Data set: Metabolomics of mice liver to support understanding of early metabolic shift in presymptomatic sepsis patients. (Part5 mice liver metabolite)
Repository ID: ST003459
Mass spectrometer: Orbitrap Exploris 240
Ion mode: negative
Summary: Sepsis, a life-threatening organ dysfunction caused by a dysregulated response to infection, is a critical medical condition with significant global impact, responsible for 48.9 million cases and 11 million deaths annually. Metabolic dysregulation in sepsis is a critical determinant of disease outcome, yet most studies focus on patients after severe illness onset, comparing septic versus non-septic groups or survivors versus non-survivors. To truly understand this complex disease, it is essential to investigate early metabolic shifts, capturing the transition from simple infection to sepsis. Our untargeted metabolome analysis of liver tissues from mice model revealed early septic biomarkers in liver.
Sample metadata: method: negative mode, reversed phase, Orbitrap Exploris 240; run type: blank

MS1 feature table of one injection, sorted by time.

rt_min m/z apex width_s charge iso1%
6.89 155.897 4.6e4 42 - -
6.89 256.867 3.7e4 37 - -
6.89 608.736 3.3e4 24 - -
6.89 94.917 2.9e4 34 - -
6.89 261.864 2.8e4 67 - -
6.90 243.135 6.1e4 3 - -
6.90 270.971 5.4e4 42 - -
6.90 261.901 2.8e4 35 - -
6.90 130.984 2.4e4 15 - -
6.90 176.906 2.4e4 9 - -
6.91 357.128 7.3e4 4 - -
6.91 690.694 2.7e4 9 - -
6.91 179.903 2.4e4 105 - -
6.91 156.895 2.3e4 49 - -
6.92 289.895 3.8e4 32 - -
6.92 299.825 2.7e4 75 - -
6.93 102.934 4.8e4 5 - -
6.93 131.071 2.5e4 32 - -
6.94 134.914 2.4e4 34 - -
6.94 212.864 2.3e4 19 - -
6.95 195.874 7.9e4 35 - -
6.95 250.884 4.7e4 34 - -
6.95 237.931 2.7e4 46 - -
6.96 333.178 5.2e4 3 - -
6.96 154.974 4.6e4 38 - -
6.98 300.920 2.4e4 10 - -
6.99 195.913 2.3e4 87 - -
7.00 196.025 3.1e4 3 - -
7.01 199.043 4.8e4 3 - -
7.01 127.942 2.6e4 12 - -
7.01 657.748 2.4e4 9 - -
7.01 747.692 2.4e4 13 - -
7.02 180.989 9.9e4 4 - -
7.02 598.854 2.5e4 4 - -
7.03 102.934 5.0e4 5 - -
7.03 100.953 3.3e4 31 - -
7.03 161.894 3.0e4 83 - -
7.03 212.921 2.3e4 8 - -
7.04 316.801 9.1e4 86 - -
7.04 285.853 2.9e4 17 - -
7.04 257.906 2.9e4 33 - -
7.04 218.817 2.8e4 11 - -
7.04 458.862 2.7e4 10 - -
7.04 483.792 2.7e4 27 - -
7.04 220.814 2.3e4 5 - -
7.04 489.825 2.3e4 3 - -
7.05 199.887 4.4e4 34 - -
7.05 324.007 4.3e4 3 - -
7.05 117.000 2.5e4 12 - -
7.07 334.036 5.7e4 3 - -
7.07 157.087 4.2e4 3 - -
7.07 294.880 3.2e4 69 - -
7.08 182.989 8.8e4 9 - -
7.08 403.850 2.5e4 11 - -
7.08 176.979 2.4e4 13 - -
7.09 285.080 5.4e4 3 - -
7.09 220.896 5.2e4 45 - -
7.09 204.897 4.0e4 27 - -
7.09 394.817 3.2e4 22 - -
7.09 477.778 2.4e4 9 - -
7.09 251.938 2.4e4 17 - -
7.11 289.934 9.9e4 45 - -
7.11 186.904 9.4e4 9 - -
7.11 219.951 4.8e4 4 - -
7.11 88.933 2.5e4 21 - -
7.11 195.904 2.4e4 11 - -
7.11 176.909 2.4e4 11 - -
7.11 346.863 2.3e4 13 - -
7.11 414.851 2.3e4 16 - -
7.12 227.092 5.6e4 3 - -
7.12 209.923 3.4e4 19 - -
7.12 679.704 2.8e4 10 - -
7.12 195.855 2.5e4 7 - -
7.13 158.908 9.4e4 48 - -
7.13 271.929 6.8e4 45 - -
7.13 592.762 2.7e4 13 - -
7.13 143.865 2.5e4 9 - -
7.13 208.851 2.4e4 5 - -
7.14 102.934 6.3e4 5 - -
7.14 213.015 3.9e4 5 - -
7.14 536.805 3.0e4 33 - -
7.14 224.909 2.8e4 59 - -
7.14 165.933 2.3e4 17 - -
7.15 245.887 6.2e4 60 - -
7.15 151.884 6.0e4 38 - -
7.15 519.778 2.9e4 17 - -
7.15 204.018 2.9e4 28 - -
7.16 532.789 2.5e4 21 - -
7.16 260.917 2.4e4 21 - -
7.16 488.778 2.3e4 45 - -
7.18 114.918 4.5e4 27 - -
7.18 226.978 3.7e4 3 - -
7.18 241.914 3.7e4 11 - -
7.19 339.807 4.5e4 9 - -
7.19 398.191 3.9e4 3 - -
7.19 430.021 3.1e4 5 - -
7.19 195.103 3.0e4 3 - -
7.19 419.992 2.9e4 4 - -
7.20 152.978 4.8e4 31 - -
7.20 216.883 3.4e4 54 - -
